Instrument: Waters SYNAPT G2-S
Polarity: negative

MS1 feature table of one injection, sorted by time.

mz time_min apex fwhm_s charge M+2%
332.116 2.80 3.7e3 10 - -
441.173 2.80 1.6e3 6 - -
447.220 2.80 1.2e3 9 - -
437.163 2.80 1.2e3 5 - -
137.024 2.80 1.0e3 8 - -
299.106 2.80 8.0e2 6 - -
411.127 2.80 6.3e2 7 - -
217.017 2.80 6.2e2 16 - -
432.185 2.80 5.8e2 8 - -
200.002 2.80 5.5e2 8 - -
413.179 2.80 5.5e2 8 - -
156.045 2.81 5.8e3 4 - -
392.136 2.81 5.2e3 4 1 -
429.173 2.81 3.6e3 4 - -
215.092 2.81 2.0e3 5 - -
973.178 2.81 1.8e3 5 1 -
599.067 2.81 1.5e3 6 - -
358.131 2.81 1.2e3 11 - -
136.040 2.81 1.1e3 4 - -
461.070 2.81 1.1e3 6 - -
296.008 2.81 6.6e2 7 - -
519.111 2.81 6.4e2 13 - -
225.113 2.81 6.1e2 10 - -
405.173 2.83 2.5e3 8 - -
195.066 2.83 1.4e3 4 - -
497.130 2.83 1.3e3 7 - -
633.144 2.83 1.2e3 4 - -
353.126 2.83 8.6e2 8 - -
439.157 2.83 5.8e2 21 - -
297.169 2.83 4.9e2 4 - -
124.007 2.83 4.5e2 9 - -
488.151 2.85 6.3e3 4 1 -
369.096 2.85 6.3e3 4 - -
469.050 2.85 3.0e3 4 - -
567.014 2.85 2.7e3 4 - -
254.102 2.85 1.6e3 4 - -
285.133 2.85 1.0e3 8 - -
304.121 2.85 9.6e2 16 - -
248.005 2.87 6.7e3 11 1 9
381.011 2.87 6.4e3 19 - -
271.062 2.87 5.1e3 9 - -
365.016 2.87 3.5e3 30 - -
243.123 2.87 3.2e3 5 - -
202.108 2.87 2.1e3 5 - -
295.129 2.87 1.9e3 5 - -
270.006 2.87 1.3e3 18 - -
525.151 2.87 1.3e3 4 - -
187.134 2.87 1.2e3 5 - -
501.161 2.87 1.1e3 17 - -
521.163 2.87 1.0e3 5 - -
445.205 2.87 1.0e3 10 - -
491.080 2.87 9.2e2 5 - -
364.995 2.87 8.7e2 9 - -
303.053 2.87 8.6e2 8 - -
290.105 2.87 8.5e2 6 - -
303.070 2.87 7.7e2 6 - -
214.965 2.87 7.4e2 11 - -
279.043 2.87 7.2e2 6 - -
232.974 2.87 6.8e2 13 - -
201.022 2.87 6.8e2 8 - -
233.012 2.87 6.7e2 6 - -
447.090 2.87 6.7e2 6 - -
127.113 2.87 5.5e2 5 - -
301.001 2.87 4.7e2 64 - -
373.148 2.88 5.5e3 5 - -
358.196 2.88 3.7e3 5 - -
417.173 2.88 3.1e3 8 1 -
204.998 2.88 2.8e3 10 - -
263.149 2.88 2.6e3 4 - -
213.112 2.88 2.5e3 4 - -
418.205 2.88 2.5e3 7 - -
251.103 2.88 2.5e3 4 - -
404.171 2.88 2.1e3 5 - -
257.102 2.88 1.9e3 3 - -
319.084 2.88 1.6e3 4 - -
343.137 2.88 1.6e3 4 - -
406.204 2.88 1.3e3 4 - -
245.138 2.88 1.2e3 4 - -
111.009 2.88 1.0e3 9 - -
471.141 2.88 1.0e3 8 - -
288.092 2.88 8.6e2 10 - -
124.049 2.88 7.2e2 7 - -
347.159 2.88 6.5e2 12 - -
283.117 2.88 5.0e2 18 - -
573.124 2.88 4.9e2 7 - -
555.113 2.88 4.7e2 32 - -
326.160 2.88 4.3e2 7 - -
499.145 2.90 3.3e3 4 - -
292.121 2.90 2.6e3 4 - -
265.083 2.90 2.2e3 4 - -
283.154 2.90 2.0e3 4 - -
419.190 2.90 1.9e3 7 - -
521.127 2.90 1.8e3 3 - -
318.100 2.90 1.6e3 9 - -
367.140 2.90 1.5e3 5 1 -
340.186 2.90 1.3e3 5 - -
360.146 2.90 9.3e2 12 - -
325.092 2.90 7.4e2 8 - -
547.140 2.92 6.6e3 5 - -
277.128 2.92 4.7e3 7 - -
